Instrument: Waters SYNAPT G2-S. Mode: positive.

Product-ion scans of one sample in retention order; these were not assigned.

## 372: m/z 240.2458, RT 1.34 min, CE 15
[
240.2460 (1.000)
214.9949 (0.116)
186.0583 (0.112)
161.0006 (0.108)
196.0529 (0.108)
55.0380 (0.096)
109.0768 (0.096)
132.9977 (0.096)
135.0683 (0.087)
159.0898 (0.087)
143.0590 (0.079)
125.1528 (0.062)
186.0269 (0.058)
]

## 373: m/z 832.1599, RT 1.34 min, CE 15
[
355.0363 (1.000)
281.0245 (0.686)
357.0349 (0.409)
266.9743 (0.361)
832.1634 (0.305)
356.0369 (0.289)
221.0609 (0.254)
429.0439 (0.185)
340.9844 (0.183)
221.0676 (0.182)
341.9882 (0.159)
283.0209 (0.157)
282.0243 (0.149)
207.0105 (0.146)
147.0500 (0.134)
223.0568 (0.099)
400.9402 (0.093)
415.0019 (0.086)
430.0463 (0.074)
147.0568 (0.068)
341.9774 (0.065)
503.0555 (0.065)
148.0544 (0.062)
73.0402 (0.061)
326.9380 (0.060)
267.9694 (0.057)
415.9944 (0.055)
342.6688 (0.053)
]

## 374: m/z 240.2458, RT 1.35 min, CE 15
[
240.2452 (1.000)
107.0523 (0.224)
153.0569 (0.160)
152.0337 (0.112)
158.0449 (0.104)
135.0706 (0.100)
220.8473 (0.092)
228.1661 (0.088)
153.0412 (0.084)
217.1035 (0.076)
225.2123 (0.060)
]

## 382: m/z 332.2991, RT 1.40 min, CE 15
[
332.2991 (1.000)
240.2453 (0.483)
91.0453 (0.178)
241.2493 (0.074)
]

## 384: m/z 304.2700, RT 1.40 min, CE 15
[
304.2698 (1.000)
212.2166 (0.598)
91.0459 (0.318)
261.1998 (0.071)
213.2194 (0.054)
250.9452 (0.031)
214.2246 (0.022)
58.0590 (0.021)
149.1171 (0.021)
]

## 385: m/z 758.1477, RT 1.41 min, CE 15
[
281.0237 (1.000)
340.9845 (0.562)
147.0516 (0.357)
355.0383 (0.336)
282.0251 (0.315)
207.0109 (0.262)
221.0642 (0.245)
111.0317 (0.232)
414.9961 (0.218)
429.0473 (0.211)
326.9338 (0.200)
758.1417 (0.195)
342.9805 (0.159)
503.0595 (0.144)
758.1564 (0.137)
283.0219 (0.129)
505.0562 (0.119)
341.9776 (0.119)
341.9895 (0.113)
415.9984 (0.110)
266.9713 (0.108)
73.0394 (0.105)
503.0480 (0.098)
149.0310 (0.093)
400.9435 (0.081)
356.0327 (0.078)
504.0591 (0.076)
356.0424 (0.054)
]

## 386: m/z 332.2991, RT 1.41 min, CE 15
[
332.2995 (1.000)
240.2456 (0.450)
91.0456 (0.209)
241.2490 (0.090)
]

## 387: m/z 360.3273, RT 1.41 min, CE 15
[
360.3269 (1.000)
268.2740 (0.549)
91.0458 (0.211)
269.2747 (0.109)
269.2816 (0.053)
254.2021 (0.024)
270.2787 (0.023)
93.0608 (0.020)
92.0494 (0.018)
92.0455 (0.017)
]

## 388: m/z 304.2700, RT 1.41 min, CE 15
[
304.2701 (1.000)
212.2165 (0.747)
91.0461 (0.464)
213.2199 (0.094)
92.0484 (0.050)
214.2233 (0.045)
202.0665 (0.033)
213.2140 (0.024)
]

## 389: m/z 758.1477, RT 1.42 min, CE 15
[
281.0242 (1.000)
340.9852 (0.420)
221.0644 (0.260)
758.1441 (0.249)
282.0240 (0.220)
414.9969 (0.211)
429.0479 (0.206)
207.0123 (0.197)
503.0576 (0.179)
283.0205 (0.158)
341.9894 (0.151)
147.0515 (0.114)
355.0320 (0.101)
326.9362 (0.090)
266.9746 (0.073)
148.0544 (0.071)
504.0651 (0.065)
73.0403 (0.062)
208.0171 (0.056)
355.0393 (0.055)
356.0298 (0.053)
342.9845 (0.050)
505.0517 (0.047)
719.0528 (0.045)
327.9351 (0.045)
225.0208 (0.042)
324.9570 (0.042)
342.6545 (0.034)
]

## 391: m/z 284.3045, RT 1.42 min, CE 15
[
284.3036 (1.000)
89.0733 (0.047)
101.8985 (0.045)
204.9633 (0.045)
250.9660 (0.045)
255.1205 (0.035)
100.1024 (0.033)
200.7790 (0.033)
200.0488 (0.031)
85.8782 (0.028)
161.1893 (0.028)
219.0710 (0.028)
280.8214 (0.028)
238.2442 (0.026)
123.8650 (0.025)
129.0383 (0.022)
157.0141 (0.022)
182.0620 (0.022)
240.2070 (0.022)
148.0716 (0.022)
104.8733 (0.021)
123.1219 (0.021)
127.8853 (0.021)
248.9690 (0.021)
269.9549 (0.020)
74.0729 (0.019)
134.9399 (0.019)
217.1235 (0.019)
]

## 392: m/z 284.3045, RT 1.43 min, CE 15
[
284.3025 (1.000)
132.0559 (0.077)
220.0775 (0.067)
140.9522 (0.044)
186.0195 (0.036)
200.7821 (0.036)
166.0713 (0.035)
199.0549 (0.035)
153.8116 (0.030)
155.2020 (0.029)
238.0276 (0.026)
99.9407 (0.025)
178.9445 (0.024)
240.9296 (0.023)
265.9433 (0.023)
]

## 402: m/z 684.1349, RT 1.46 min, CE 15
[
340.9845 (1.000)
429.0464 (0.690)
147.0513 (0.612)
221.0613 (0.335)
355.0334 (0.280)
207.0123 (0.264)
431.0453 (0.227)
684.1351 (0.211)
281.0233 (0.162)
356.0337 (0.150)
266.9762 (0.144)
73.0404 (0.135)
430.0419 (0.121)
222.0628 (0.111)
582.7008 (0.102)
282.0222 (0.089)
324.9552 (0.088)
208.0082 (0.085)
510.4873 (0.084)
341.9873 (0.084)
400.9489 (0.079)
223.0385 (0.076)
357.0380 (0.076)
627.7646 (0.075)
149.0506 (0.075)
148.0521 (0.071)
196.8961 (0.071)
505.7751 (0.069)
]

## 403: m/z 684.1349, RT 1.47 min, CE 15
[
340.9849 (1.000)
355.0353 (0.298)
341.9846 (0.282)
429.0445 (0.273)
207.0132 (0.213)
684.1381 (0.183)
341.9917 (0.182)
324.9570 (0.158)
266.9761 (0.146)
281.0258 (0.143)
430.0459 (0.141)
221.0617 (0.122)
429.0552 (0.117)
221.0675 (0.116)
356.0334 (0.110)
147.0530 (0.107)
342.9816 (0.099)
73.0396 (0.092)
400.9439 (0.077)
431.0495 (0.077)
222.0621 (0.071)
148.0507 (0.069)
355.0438 (0.063)
281.0198 (0.057)
356.7626 (0.051)
362.4066 (0.048)
223.0408 (0.046)
267.9761 (0.046)
]

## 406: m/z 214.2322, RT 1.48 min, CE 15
[
214.2337 (1.000)
99.1296 (0.395)
208.1539 (0.259)
120.0457 (0.249)
98.9534 (0.220)
95.9561 (0.205)
98.9612 (0.205)
120.1063 (0.190)
179.0055 (0.156)
123.9308 (0.142)
189.0483 (0.142)
198.0631 (0.137)
99.9262 (0.132)
53.9699 (0.127)
171.9437 (0.127)
77.0331 (0.127)
76.8793 (0.117)
179.8948 (0.117)
195.1416 (0.102)
156.1930 (0.098)
70.8806 (0.093)
182.1051 (0.093)
101.0515 (0.088)
161.1122 (0.088)
185.8749 (0.088)
76.0915 (0.083)
175.0347 (0.078)
200.7883 (0.078)
]

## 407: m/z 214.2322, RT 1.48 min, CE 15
[
214.2314 (1.000)
149.0932 (0.556)
78.0396 (0.456)
122.0835 (0.322)
133.9907 (0.267)
82.9741 (0.167)
]

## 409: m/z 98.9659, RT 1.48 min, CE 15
[
90.1222 (1.000)
80.9404 (0.655)
93.8859 (0.552)
57.9517 (0.517)
]

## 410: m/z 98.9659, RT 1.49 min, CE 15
[
88.7193 (1.000)
63.3461 (0.790)
73.0932 (0.790)
]

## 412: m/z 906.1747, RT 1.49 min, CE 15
[
355.0378 (1.000)
340.9857 (0.926)
221.0643 (0.832)
281.0234 (0.772)
429.0488 (0.736)
906.1705 (0.482)
266.9695 (0.458)
341.9818 (0.326)
147.0514 (0.277)
222.0616 (0.277)
431.0427 (0.237)
342.9793 (0.231)
430.0429 (0.221)
209.0072 (0.213)
73.0396 (0.205)
563.8624 (0.205)
140.1541 (0.203)
877.8474 (0.192)
414.9914 (0.190)
357.0371 (0.179)
356.0396 (0.178)
523.8307 (0.156)
324.1640 (0.154)
400.9464 (0.143)
261.1719 (0.141)
282.0245 (0.141)
207.0138 (0.139)
828.3892 (0.139)
]

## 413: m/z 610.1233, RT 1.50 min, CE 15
[
355.0354 (1.000)
266.9717 (0.810)
281.0227 (0.706)
221.0606 (0.595)
356.0376 (0.420)
73.0399 (0.340)
282.0291 (0.224)
357.0361 (0.223)
356.0298 (0.217)
326.9391 (0.207)
223.0592 (0.148)
402.9390 (0.144)
222.0616 (0.141)
357.0266 (0.132)
149.0306 (0.117)
610.1245 (0.115)
147.0515 (0.110)
490.4376 (0.105)
414.9904 (0.103)
401.9486 (0.101)
400.9385 (0.097)
269.9647 (0.095)
267.9782 (0.093)
400.9472 (0.093)
589.1409 (0.087)
198.8299 (0.085)
80.0614 (0.083)
210.8999 (0.081)
]

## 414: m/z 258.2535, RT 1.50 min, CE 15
[
206.1115 (1.000)
212.1803 (0.947)
240.2426 (0.614)
161.0813 (0.579)
103.0425 (0.562)
177.0505 (0.509)
214.1114 (0.421)
119.0763 (0.404)
113.0957 (0.333)
198.0325 (0.333)
242.0481 (0.333)
112.9578 (0.281)
208.8120 (0.281)
189.0898 (0.263)
200.0859 (0.263)
108.0813 (0.259)
]

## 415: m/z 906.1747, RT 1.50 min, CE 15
[
355.0361 (1.000)
429.0463 (0.935)
340.9854 (0.679)
281.0229 (0.400)
906.1763 (0.361)
221.0645 (0.357)
222.0643 (0.340)
266.9743 (0.330)
147.0509 (0.287)
295.0763 (0.222)
430.0460 (0.174)
356.0413 (0.144)
207.0084 (0.144)
356.0315 (0.136)
341.9849 (0.127)
73.0404 (0.117)
648.0234 (0.111)
376.9258 (0.107)
799.2790 (0.104)
248.2608 (0.096)
208.0139 (0.086)
281.0346 (0.082)
400.9479 (0.082)
358.0345 (0.080)
410.4138 (0.077)
430.0554 (0.071)
147.8759 (0.070)
474.9574 (0.069)
]

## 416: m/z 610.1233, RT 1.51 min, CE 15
[
266.9731 (1.000)
355.0346 (0.819)
221.0646 (0.602)
357.0400 (0.455)
356.0376 (0.443)
147.0514 (0.398)
384.9237 (0.321)
281.0225 (0.310)
281.0308 (0.293)
574.9440 (0.292)
414.9947 (0.255)
356.0306 (0.222)
355.0447 (0.192)
490.0069 (0.184)
112.0279 (0.181)
73.0392 (0.176)
400.9477 (0.170)
552.2179 (0.166)
349.0739 (0.162)
577.0661 (0.162)
439.3824 (0.140)
486.4043 (0.140)
235.1245 (0.136)
311.2570 (0.136)
328.1252 (0.136)
422.6602 (0.133)
283.0283 (0.125)
151.0746 (0.118)
]

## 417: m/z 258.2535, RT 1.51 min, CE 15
[
197.1016 (1.000)
158.0834 (0.976)
91.0462 (0.854)
165.0884 (0.780)
145.0264 (0.706)
228.1131 (0.683)
217.1012 (0.634)
201.0161 (0.585)
243.0798 (0.561)
219.0856 (0.439)
118.9089 (0.415)
218.0804 (0.415)
126.0664 (0.406)
141.0307 (0.390)
167.0675 (0.390)
119.0254 (0.342)
240.2477 (0.342)
]

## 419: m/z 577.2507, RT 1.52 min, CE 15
[
264.0364 (1.000)
341.0618 (0.652)
192.0242 (0.542)
323.0520 (0.329)
341.0531 (0.208)
243.0951 (0.187)
166.0699 (0.158)
342.0611 (0.114)
443.8214 (0.111)
265.0414 (0.101)
106.9800 (0.097)
222.0308 (0.096)
112.0629 (0.096)
174.0598 (0.076)
114.0261 (0.073)
414.7521 (0.070)
342.0721 (0.067)
324.0534 (0.066)
111.9531 (0.058)
115.0268 (0.058)
282.2449 (0.056)
62.9972 (0.055)
65.9027 (0.055)
115.9437 (0.055)
215.1638 (0.055)
399.8038 (0.054)
559.6084 (0.054)
364.4410 (0.053)
]

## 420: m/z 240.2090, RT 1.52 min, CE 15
[
240.2101 (1.000)
225.0930 (0.604)
158.0005 (0.475)
225.0654 (0.416)
210.0620 (0.386)
147.8486 (0.366)
183.1747 (0.366)
186.0970 (0.346)
232.1114 (0.337)
106.0284 (0.317)
212.9840 (0.317)
105.0201 (0.286)
95.0767 (0.277)
87.0348 (0.267)
212.8849 (0.267)
222.0552 (0.267)
140.1335 (0.257)
135.0907 (0.238)
72.0732 (0.218)
119.1602 (0.208)
158.9639 (0.208)
188.0808 (0.208)
105.0250 (0.154)
110.0039 (0.149)
70.8874 (0.139)
]

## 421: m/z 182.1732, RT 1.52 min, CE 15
[
182.1739 (1.000)
100.1039 (0.193)
165.0530 (0.193)
166.0850 (0.185)
149.8866 (0.168)
98.9619 (0.160)
136.8235 (0.151)
126.0384 (0.143)
180.0381 (0.143)
]

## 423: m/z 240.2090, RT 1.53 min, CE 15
[
240.2108 (1.000)
240.2065 (0.631)
98.9653 (0.598)
67.0480 (0.501)
188.1027 (0.438)
175.1056 (0.416)
167.0893 (0.363)
180.1612 (0.277)
82.0655 (0.275)
108.0719 (0.267)
173.1201 (0.267)
124.0719 (0.235)
140.9574 (0.235)
180.1523 (0.224)
162.0929 (0.213)
110.0875 (0.203)
221.1410 (0.203)
223.1229 (0.203)
226.1619 (0.203)
215.7615 (0.192)
112.0812 (0.181)
183.0820 (0.181)
131.9555 (0.171)
227.0663 (0.171)
81.0510 (0.160)
142.0073 (0.160)
138.0881 (0.149)
]

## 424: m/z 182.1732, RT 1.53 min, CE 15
[
122.0715 (1.000)
168.1419 (0.844)
182.1705 (0.781)
83.0764 (0.744)
165.1183 (0.625)
98.9646 (0.594)
139.0846 (0.594)
]

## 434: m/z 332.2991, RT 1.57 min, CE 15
[
240.2434 (1.000)
332.3027 (0.743)
332.2953 (0.547)
316.7948 (0.441)
326.1301 (0.343)
70.9541 (0.337)
242.1298 (0.291)
91.0468 (0.270)
241.2478 (0.249)
114.9901 (0.228)
194.8230 (0.223)
61.0551 (0.202)
230.8901 (0.202)
201.9575 (0.197)
237.9176 (0.192)
314.7533 (0.192)
136.0271 (0.187)
70.0335 (0.182)
78.0758 (0.182)
214.2336 (0.182)
251.1841 (0.182)
70.0944 (0.177)
92.1249 (0.177)
160.1528 (0.161)
183.0210 (0.161)
326.2209 (0.161)
101.0976 (0.156)
182.9146 (0.156)
]

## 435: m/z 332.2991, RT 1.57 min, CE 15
[
332.2979 (1.000)
91.0458 (0.290)
138.0920 (0.234)
87.0573 (0.183)
183.0159 (0.159)
240.2442 (0.155)
193.9776 (0.145)
136.9322 (0.141)
303.3219 (0.138)
241.2525 (0.135)
190.1484 (0.134)
232.0974 (0.117)
291.1484 (0.114)
305.7050 (0.114)
276.0920 (0.107)
241.2469 (0.106)
131.9140 (0.103)
145.0607 (0.100)
183.0206 (0.093)
276.0734 (0.093)
155.1077 (0.090)
238.0052 (0.090)
97.8646 (0.086)
264.8536 (0.079)
232.1281 (0.076)
240.2662 (0.076)
285.1273 (0.076)
161.0623 (0.072)
]

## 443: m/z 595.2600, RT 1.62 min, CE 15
[
497.2892 (1.000)
261.1017 (0.595)
498.2961 (0.297)
497.3004 (0.254)
262.1023 (0.193)
184.0811 (0.139)
386.7327 (0.105)
579.7137 (0.105)
498.3096 (0.103)
72.0399 (0.099)
453.6680 (0.094)
499.2841 (0.089)
54.0077 (0.081)
403.7814 (0.081)
242.1204 (0.078)
577.9553 (0.078)
593.3031 (0.078)
185.0817 (0.076)
243.0911 (0.076)
272.1913 (0.074)
325.3941 (0.072)
99.0470 (0.070)
226.8110 (0.070)
499.3007 (0.064)
195.1348 (0.061)
263.0955 (0.060)
486.1587 (0.060)
141.0496 (0.058)
]

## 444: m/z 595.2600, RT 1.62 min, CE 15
[
261.1011 (1.000)
497.2937 (0.861)
498.2942 (0.421)
498.3029 (0.421)
271.8630 (0.275)
499.2888 (0.197)
498.3182 (0.195)
455.1702 (0.169)
203.0000 (0.161)
309.2435 (0.158)
98.9746 (0.156)
260.7389 (0.147)
116.8809 (0.136)
262.1075 (0.129)
175.0353 (0.128)
398.2634 (0.125)
279.1914 (0.117)
442.0795 (0.114)
595.2641 (0.112)
210.9122 (0.108)
395.2297 (0.106)
340.2157 (0.103)
552.3409 (0.103)
142.0705 (0.096)
234.0911 (0.092)
400.6810 (0.092)
79.0468 (0.089)
314.1429 (0.086)
]

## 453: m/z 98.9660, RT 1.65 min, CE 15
[
64.0518 (1.000)
59.9868 (0.913)
72.9918 (0.587)
68.8922 (0.348)
59.9121 (0.326)
]

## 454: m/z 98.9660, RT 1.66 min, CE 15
[
88.6213 (1.000)
97.4202 (0.814)
74.2377 (0.740)
79.0196 (0.361)
80.6326 (0.352)
59.8008 (0.296)
65.5435 (0.259)
]

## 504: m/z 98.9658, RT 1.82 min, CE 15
[
62.0224 (1.000)
51.9084 (0.835)
64.0665 (0.749)
80.0950 (0.720)
73.9776 (0.564)
80.0069 (0.490)
56.9306 (0.432)
]

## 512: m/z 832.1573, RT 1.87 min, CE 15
[
355.0345 (1.000)
281.0247 (0.557)
221.0627 (0.389)
266.9765 (0.216)
414.9973 (0.214)
340.9887 (0.161)
266.9674 (0.136)
207.0146 (0.129)
356.0367 (0.128)
357.0292 (0.115)
429.0479 (0.093)
73.0400 (0.092)
832.1603 (0.078)
711.4599 (0.070)
223.0571 (0.062)
400.9419 (0.062)
575.7004 (0.061)
356.0309 (0.057)
319.8061 (0.057)
342.9835 (0.055)
577.0695 (0.054)
802.9722 (0.052)
147.0530 (0.050)
341.9823 (0.048)
451.1695 (0.047)
415.9891 (0.047)
657.6689 (0.046)
357.0388 (0.045)
]

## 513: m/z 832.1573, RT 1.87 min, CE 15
[
355.0340 (1.000)
281.0244 (0.710)
832.1541 (0.365)
221.0637 (0.361)
356.0386 (0.291)
340.9837 (0.225)
147.0506 (0.192)
266.9752 (0.172)
73.0396 (0.157)
429.0428 (0.129)
326.9305 (0.118)
504.0604 (0.107)
222.0678 (0.101)
357.0385 (0.099)
341.9845 (0.096)
342.9888 (0.089)
415.9982 (0.089)
577.0630 (0.088)
414.9955 (0.087)
730.8494 (0.080)
223.0586 (0.068)
430.0432 (0.068)
207.0139 (0.068)
282.0294 (0.063)
401.9425 (0.060)
767.0880 (0.058)
283.0206 (0.057)
615.9112 (0.057)
]

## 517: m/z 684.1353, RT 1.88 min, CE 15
[
340.9868 (1.000)
429.0463 (0.815)
147.0516 (0.417)
684.1360 (0.363)
341.9896 (0.338)
400.9425 (0.288)
341.9817 (0.279)
221.0646 (0.262)
324.9558 (0.225)
430.0471 (0.218)
356.0352 (0.200)
340.9768 (0.196)
439.7139 (0.164)
266.9774 (0.158)
281.0241 (0.156)
207.0104 (0.151)
431.0370 (0.144)
266.9703 (0.143)
73.0397 (0.132)
355.0404 (0.132)
342.9922 (0.130)
211.0702 (0.127)
239.8839 (0.116)
431.0453 (0.114)
223.0440 (0.114)
355.0325 (0.105)
678.4738 (0.104)
434.8505 (0.097)
]

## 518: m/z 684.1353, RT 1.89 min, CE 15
[
340.9843 (1.000)
207.0106 (0.694)
341.9867 (0.582)
266.9738 (0.571)
429.0422 (0.554)
281.0198 (0.530)
355.0402 (0.526)
221.0639 (0.511)
355.0327 (0.367)
342.9836 (0.354)
429.0571 (0.340)
149.0333 (0.309)
147.0511 (0.292)
223.0397 (0.287)
356.0378 (0.284)
400.9466 (0.265)
358.9977 (0.205)
342.9762 (0.204)
281.1237 (0.191)
430.0471 (0.183)
267.9734 (0.179)
431.0506 (0.175)
431.0417 (0.156)
343.0035 (0.153)
73.0400 (0.150)
440.4727 (0.145)
367.8040 (0.137)
681.2625 (0.137)
]

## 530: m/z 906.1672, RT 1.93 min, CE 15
[
355.0346 (1.000)
429.0487 (0.740)
340.9855 (0.710)
221.0632 (0.615)
281.0256 (0.521)
430.0514 (0.405)
207.0117 (0.395)
357.0292 (0.312)
356.0356 (0.271)
266.9732 (0.243)
431.0446 (0.216)
341.9850 (0.195)
906.1599 (0.194)
342.9823 (0.181)
321.3914 (0.169)
446.5196 (0.169)
878.9118 (0.133)
147.0521 (0.126)
73.0392 (0.123)
623.6382 (0.120)
753.5496 (0.120)
869.5666 (0.120)
222.0604 (0.120)
429.0338 (0.109)
414.9911 (0.092)
208.0115 (0.086)
331.8839 (0.083)
872.5547 (0.080)
]

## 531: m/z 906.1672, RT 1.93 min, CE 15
[
355.0357 (1.000)
340.9844 (0.843)
281.0235 (0.764)
429.0482 (0.753)
906.1689 (0.406)
356.0345 (0.343)
221.0590 (0.308)
207.0125 (0.301)
221.0651 (0.298)
430.0427 (0.241)
341.9857 (0.187)
81.0047 (0.166)
357.0328 (0.162)
431.0445 (0.160)
147.0504 (0.140)
208.0121 (0.109)
282.0236 (0.100)
295.0707 (0.092)
73.0415 (0.091)
414.9969 (0.090)
400.9504 (0.088)
596.0878 (0.085)
222.0595 (0.084)
415.0076 (0.080)
797.3305 (0.080)
192.9625 (0.072)
284.9775 (0.071)
480.4478 (0.071)
]

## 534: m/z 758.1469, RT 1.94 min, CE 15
[
281.0234 (1.000)
340.9856 (0.526)
147.0515 (0.424)
282.0242 (0.343)
221.0658 (0.279)
758.1465 (0.234)
429.0465 (0.175)
355.0369 (0.169)
207.0130 (0.154)
414.9967 (0.145)
341.9848 (0.139)
326.9316 (0.114)
505.0549 (0.111)
266.9719 (0.103)
283.0174 (0.074)
283.0253 (0.074)
415.9940 (0.065)
73.0396 (0.064)
148.0499 (0.063)
504.0571 (0.058)
342.9822 (0.056)
356.0382 (0.054)
430.0413 (0.053)
503.0520 (0.049)
750.3789 (0.047)
328.9321 (0.047)
324.9541 (0.044)
208.0150 (0.042)
]

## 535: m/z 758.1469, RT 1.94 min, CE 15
[
281.0242 (1.000)
340.9862 (0.393)
758.1461 (0.310)
147.0522 (0.303)
221.0615 (0.243)
282.0242 (0.219)
340.9776 (0.213)
503.0553 (0.168)
355.0369 (0.144)
207.0132 (0.126)
326.9303 (0.099)
341.9852 (0.089)
73.0401 (0.086)
429.0494 (0.083)
217.7452 (0.075)
430.0466 (0.069)
222.0629 (0.064)
223.0607 (0.054)
415.9984 (0.052)
356.0334 (0.052)
149.0287 (0.047)
266.9725 (0.044)
148.0531 (0.043)
283.0229 (0.043)
462.9028 (0.036)
562.1105 (0.036)
504.0667 (0.035)
283.0130 (0.035)
]

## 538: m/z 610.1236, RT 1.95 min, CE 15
[
355.0327 (1.000)
266.9723 (0.407)
355.0403 (0.343)
70.0827 (0.287)
356.0359 (0.240)
147.0499 (0.233)
221.0648 (0.213)
326.9343 (0.191)
544.6140 (0.159)
282.0241 (0.154)
267.9750 (0.145)
357.0332 (0.144)
281.0228 (0.119)
400.9417 (0.119)
221.0579 (0.119)
73.0405 (0.105)
267.9677 (0.067)
331.7724 (0.061)
358.0352 (0.058)
207.0130 (0.057)
379.9444 (0.057)
401.9449 (0.057)
165.0623 (0.055)
519.5309 (0.055)
595.6463 (0.055)
576.7175 (0.051)
415.9986 (0.049)
289.9461 (0.048)
]

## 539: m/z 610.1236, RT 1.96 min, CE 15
[
355.0346 (1.000)
266.9727 (0.905)
281.0241 (0.435)
356.0348 (0.313)
222.0659 (0.270)
282.7231 (0.268)
221.0619 (0.255)
357.0339 (0.232)
222.0611 (0.221)
281.0345 (0.207)
240.2491 (0.172)
268.9704 (0.149)
73.0407 (0.141)
401.9435 (0.136)
207.0110 (0.134)
267.9781 (0.126)
284.9796 (0.111)
400.9435 (0.104)
248.9648 (0.102)
147.0470 (0.100)
205.0315 (0.098)
549.5862 (0.094)
283.0037 (0.092)
282.0201 (0.091)
281.0130 (0.090)
181.1343 (0.083)
267.9681 (0.083)
531.4477 (0.083)
]

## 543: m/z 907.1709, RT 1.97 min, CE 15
[
355.0350 (1.000)
429.0487 (0.797)
221.0628 (0.720)
340.9864 (0.672)
281.0249 (0.570)
430.0444 (0.551)
431.0439 (0.411)
356.0350 (0.383)
222.0645 (0.358)
357.0347 (0.325)
148.0201 (0.304)
266.9759 (0.279)
414.9941 (0.263)
907.1696 (0.259)
207.0127 (0.251)
342.9840 (0.215)
282.0246 (0.212)
341.9849 (0.210)
401.9441 (0.166)
295.0745 (0.159)
288.7070 (0.147)
804.7258 (0.145)
358.0318 (0.136)
536.4028 (0.131)
474.9629 (0.130)
148.0514 (0.123)
73.0401 (0.120)
416.9948 (0.111)
]

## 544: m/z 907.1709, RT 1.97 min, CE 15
[
355.0349 (1.000)
907.1602 (0.629)
221.0631 (0.603)
429.0469 (0.541)
281.0237 (0.513)
340.9806 (0.419)
147.0511 (0.382)
342.9806 (0.302)
356.0339 (0.285)
207.0104 (0.284)
430.0537 (0.247)
431.0454 (0.215)
340.9905 (0.187)
357.0303 (0.180)
341.9847 (0.148)
73.0401 (0.132)
503.0581 (0.120)
266.9767 (0.118)
430.0357 (0.116)
401.9443 (0.104)
506.4418 (0.104)
326.9327 (0.102)
284.9838 (0.094)
369.0808 (0.089)
327.9279 (0.085)
275.0750 (0.085)
283.0187 (0.083)
358.0369 (0.082)
]

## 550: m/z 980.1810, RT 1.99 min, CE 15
[
281.0230 (1.000)
340.9862 (0.712)
980.1784 (0.493)
221.0625 (0.490)
429.0466 (0.488)
355.0366 (0.404)
414.9973 (0.331)
266.9730 (0.223)
355.0287 (0.195)
207.0113 (0.181)
207.0169 (0.175)
503.0644 (0.157)
357.0283 (0.131)
907.1790 (0.126)
147.0517 (0.118)
356.0349 (0.116)
504.0593 (0.110)
415.9990 (0.103)
147.0473 (0.089)
838.5293 (0.088)
948.1702 (0.088)
669.9066 (0.085)
896.9314 (0.085)
341.9879 (0.082)
430.0504 (0.077)
905.8685 (0.077)
422.3494 (0.076)
474.9567 (0.076)
]

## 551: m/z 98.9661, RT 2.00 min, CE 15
[
79.8941 (1.000)
57.1041 (0.842)
]

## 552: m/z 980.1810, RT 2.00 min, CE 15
[
281.0235 (1.000)
340.9830 (0.656)
221.0627 (0.623)
355.0349 (0.620)
429.0466 (0.587)
503.0618 (0.394)
980.1855 (0.351)
282.0236 (0.344)
207.0124 (0.260)
430.0499 (0.205)
431.0475 (0.198)
414.9976 (0.186)
341.9844 (0.167)
356.0361 (0.140)
504.0569 (0.118)
222.0567 (0.104)
222.0641 (0.092)
342.9843 (0.092)
324.9539 (0.089)
638.4911 (0.083)
147.0508 (0.081)
149.0289 (0.079)
341.9941 (0.071)
400.9479 (0.064)
296.0720 (0.062)
283.0205 (0.061)
283.0273 (0.059)
422.7699 (0.052)
]
